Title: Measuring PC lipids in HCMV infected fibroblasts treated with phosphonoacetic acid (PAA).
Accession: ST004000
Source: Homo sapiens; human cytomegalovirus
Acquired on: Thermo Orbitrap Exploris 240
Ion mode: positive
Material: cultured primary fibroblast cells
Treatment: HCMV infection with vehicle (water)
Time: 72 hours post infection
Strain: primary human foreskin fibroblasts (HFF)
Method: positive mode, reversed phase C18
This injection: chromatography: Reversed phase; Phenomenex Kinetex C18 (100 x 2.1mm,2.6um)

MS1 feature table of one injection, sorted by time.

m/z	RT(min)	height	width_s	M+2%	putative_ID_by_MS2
674.5118	7.28	3.0e6	8	11
728.6031	7.28	1.7e6	5	-	HexCer 36:1;O2, C42H81NO8 [M+H]+
746.5692	7.31	6.7e7	11	11	C41H81NO8P+
808.5849	7.31	3.5e7	11	-
731.6060	7.31	1.4e7	9	13	C41H84N2O6P+
692.5587	7.31	5.8e6	11	15	C38H79NO7P+
840.5747	7.31	1.8e6	13	-
502.2926	7.32	2.8e6	7	-
778.5356	7.32	1.6e6	5	-
753.5881	7.32	1.2e6	8	-	C41H83N2NaO6P+
770.5095	7.36	2.8e6	5	-
830.5667	7.36	1.5e6	11	-
748.5280	7.37	1.4e7	6	10
784.5849	7.40	6.3e7	15	-	C44H82NO8P [M+H]+
724.5275	7.40	4.6e7	6	13
520.5085	7.40	4.4e7	5	8	C34H66NO2+
538.5191	7.40	4.0e7	5	7
639.6396	7.40	1.0e7	4	13
625.6240	7.40	6.9e6	5	-
746.5101	7.40	5.7e6	5	-	C41H74NNaO7P+
794.6266	7.40	5.4e6	7	17
560.5011	7.40	3.7e6	4	-
582.5566	7.40	3.1e6	5	-
611.6082	7.40	2.8e6	4	-
717.5622	7.40	2.7e6	10	-
597.5928	7.40	2.4e6	4	-
950.7780	7.40	1.2e6	4	-
576.4752	7.40	1.1e6	4	-
841.5786	7.40	1.1e6	16	-
772.5848	7.42	3.5e7	10	13	C43H82NO8P [M+H]+
700.5276	7.42	2.9e6	9	-	C39H74NO7P [M+H]+
796.5852	7.42	2.9e6	12	-	C45H83NO8P+
1200.9651	7.42	1.9e6	4	-
816.5743	7.42	1.7e6	15	-	PS 38:2, C44H82NO10P [M+H]+
1132.7702	7.42	1.2e6	5	-
764.5738	7.44	8.0e7	6	18
734.5693	7.44	7.0e7	9	12
750.5593	7.44	5.6e7	6	14
778.5894	7.44	1.9e6	6	-
1442.0556	7.44	1.6e6	6	-
1436.0699	7.44	1.4e6	5	-
757.6213	7.44	1.2e6	7	-
850.6105	7.44	1.1e6	4	-
718.5381	7.45	5.5e7	6	12
663.4535	7.45	4.2e7	6	12
722.5273	7.45	1.5e7	6	-
680.4801	7.45	1.3e7	6	10
736.5427	7.45	1.2e7	6	13
716.5589	7.45	6.3e6	11	-	C40H78NO7P [M+H]+
774.5434	7.45	5.5e6	7	-
740.5199	7.45	5.3e6	6	-	C39H76NNaO8P+
707.4908	7.45	1.7e6	5	-
778.5536	7.45	1.7e6	7	-
1343.9303	7.45	1.7e6	6	-
779.5931	7.45	1.6e6	3	-
819.6585	7.45	1.4e6	3	-
1502.1113	7.45	1.4e6	7	-
1342.9275	7.45	1.2e6	4	-
1070.7574	7.45	9.0e5	4	-
718.5742	7.47	3.6e7	9	11
742.5738	7.47	3.1e6	10	-
835.6036	7.47	2.7e6	24	-
712.5275	7.47	1.2e6	6	-
740.5554	7.47	1.1e6	8	-
1478.1127	7.48	2.7e6	6	-
1500.0935	7.48	1.8e6	3	-
1484.1079	7.48	1.6e6	6	-
1508.0968	7.48	1.1e6	7	-
1162.8582	7.48	1.1e6	4	-
918.5424	7.48	1.1e6	16	-
688.5276	7.48	9.4e5	5	-
1510.1220	7.50	4.9e6	5	60
652.6713	7.50	4.8e6	5	-
666.6867	7.50	4.6e6	6	-
1544.1611	7.50	3.8e6	7	-
1265.8455	7.50	3.6e6	6	-
1494.1486	7.50	3.5e6	7	-
772.5252	7.50	2.9e6	9	-	C43H76NNaO7P+
820.6412	7.50	2.2e6	7	-
1542.1453	7.50	2.1e6	6	-
1359.8489	7.50	1.9e6	5	-
1518.1478	7.50	1.7e6	7	-
1535.1155	7.50	1.3e6	7	-
783.6367	7.50	1.2e6	10	-
760.5847	7.52	1.2e9	10	12
1520.1624	7.52	3.2e7	7	58
750.5411	7.52	2.7e7	5	11	C43H77NO7P+
782.5671	7.52	2.5e7	11	-	C42H82NNaO8P+
744.5895	7.52	1.4e7	13	-
565.5664	7.52	8.9e6	6	-	C36H73N2O2+
798.5404	7.52	4.1e6	10	-
1337.8665	7.52	2.5e6	6	-
771.5745	7.52	2.1e6	7	-
1532.1598	7.52	2.0e6	11	-
712.4859	7.52	1.8e6	6	-
743.5776	7.52	1.2e6	18	-
847.6897	7.52	1.1e6	9	-
625.6438	7.52	1.0e6	6	-
726.5020	7.53	1.8e6	10	-
822.6010	7.53	1.2e6	15	-
744.5537	7.55	9.7e7	7	-
768.5892	7.55	1.4e7	10	-
1504.1288	7.55	9.6e6	6	45
766.5358	7.55	5.5e6	6	-
804.6221	7.55	3.2e6	10	-
1488.0984	7.55	2.8e6	5	49
1527.1163	7.55	2.6e6	6	-
845.6746	7.55	1.8e6	5	-
1526.1185	7.55	1.5e6	8	-
783.0685	7.55	9.8e5	8	-
792.5539	7.56	1.0e7	5	-
748.5853	7.56	8.6e6	10	12	PC 33:0, C41H82NO8P [M+H]+
706.5739	7.56	1.8e6	10	-
603.5346	7.56	1.5e6	4	-
745.5929	7.58	5.1e6	13	-
792.5895	7.58	4.7e6	11	-
819.6085	7.58	2.1e6	7	-
1570.1763	7.58	1.9e6	10	-
1546.1777	7.59	1.1e7	7	47
798.6010	7.59	4.2e6	17	-	C45H84NO8P [M+H]+
1528.1283	7.59	3.8e6	9	80
540.5348	7.59	3.1e6	5	-
1554.1448	7.59	3.1e6	8	62
1513.1078	7.59	1.6e6	6	-
768.5537	7.61	6.1e7	6	-
790.5328	7.61	3.6e6	6	-
818.6069	7.61	2.4e6	10	-
785.0850	7.61	1.6e6	3	-
1550.1144	7.61	1.6e6	4	106
1537.1118	7.61	1.3e6	6	-
730.5739	7.61	1.2e6	7	-
869.6749	7.61	8.8e5	5	-
786.6004	7.63	4.6e8	10	13	C44H85NO8P+
1572.1937	7.63	5.9e6	7	52
830.6381	7.63	1.7e6	9	-
1596.1917	7.63	1.3e6	10	-
1576.1302	7.63	1.1e6	6	-
796.0763	7.63	1.0e6	8	-
794.6054	7.64	1.4e7	11	-
834.6004	7.64	5.6e6	22	-
824.5563	7.64	2.8e6	10	-
738.5426	7.64	2.2e6	10	-	C42H76NO7P [M+H]+
842.5912	7.64	1.8e6	8	-
480.3083	7.64	1.7e6	9	-	LPE 18:1, C23H46NO7P [M+H]+
944.5571	7.64	1.4e6	15	-
1569.1645	7.64	9.6e5	7	-
808.5826	7.66	1.7e7	11	-
268.2999	7.66	3.6e6	4	-	C18H38N+
732.5898	7.66	3.4e6	11	-	C41H83NO7P+
810.6005	7.67	3.2e7	20	-
563.4666	7.67	1.8e6	5	-	C35H63O5+
795.6089	7.69	7.6e6	12	-
794.5686	7.69	6.0e6	11	-
1108.7711	7.69	2.4e6	5	29
1130.7534	7.69	2.0e6	5	-
624.6400	7.71	1.6e7	5	9
726.5431	7.71	1.6e7	5	-
748.5255	7.71	2.3e6	5	-
537.5351	7.72	2.9e7	5	8	C34H69N2O2+
638.6556	7.72	2.2e7	5	10
596.6086	7.72	5.4e6	5	-
610.6244	7.72	4.1e6	6	-
860.6168	7.72	1.1e6	14	-
1512.1344	7.72	1.1e6	9	-
1488.1365	7.72	9.7e5	6	-
782.6046	7.72	8.6e5	16	-
702.5430	7.74	3.5e7	6	10	C39H77NO7P+
1134.7866	7.74	1.0e7	5	28
1156.7684	7.74	8.2e6	5	24
724.5250	7.74	5.0e6	6	-	C39H76NO7P [M+Na]+
824.6160	7.74	1.8e6	15	-	C47H87NO8P+
797.6520	7.74	1.1e6	7	-	C46H90N2O6P+
803.6643	7.74	9.8e5	8	-
809.6520	7.74	9.7e5	13	-
1172.7434	7.75	1.0e6	4	-
836.6163	7.79	6.8e6	19	-
774.5407	7.79	3.1e6	12	-
1194.8170	7.79	2.1e6	4	26
774.6007	7.80	2.4e7	14	-
502.2927	7.80	1.2e6	6	-
825.6191	7.80	9.8e5	17	-
366.3730	7.80	8.7e5	34	-
750.5393	7.82	1.6e6	5	-
782.6501	7.82	1.4e6	7	-
728.5588	7.83	1.2e7	7	12
776.5597	7.83	4.0e6	6	-
794.5693	7.83	3.9e6	6	-	C45H81NO8P+
759.6366	7.83	3.0e6	10	-	C43H88N2O6P+
740.5586	7.85	1.8e6	5	-
752.5589	7.86	1.7e7	12	-
720.5901	7.86	1.3e7	12	12
775.5439	7.86	1.6e6	10	-
800.5565	7.86	9.2e5	13	-
744.5901	7.88	1.1e7	10	-
1361.8641	7.88	2.7e6	5	40
758.6050	7.88	1.2e6	17	-	C43H84NO7P [M+H]+
807.6353	7.88	8.7e5	9	-
812.6162	7.90	2.8e7	18	-	PC 38:3, C46H86NO8P [M+H]+
770.5694	7.90	2.7e7	6	-	C43H81NO8P+
800.6161	7.90	9.4e6	10	18
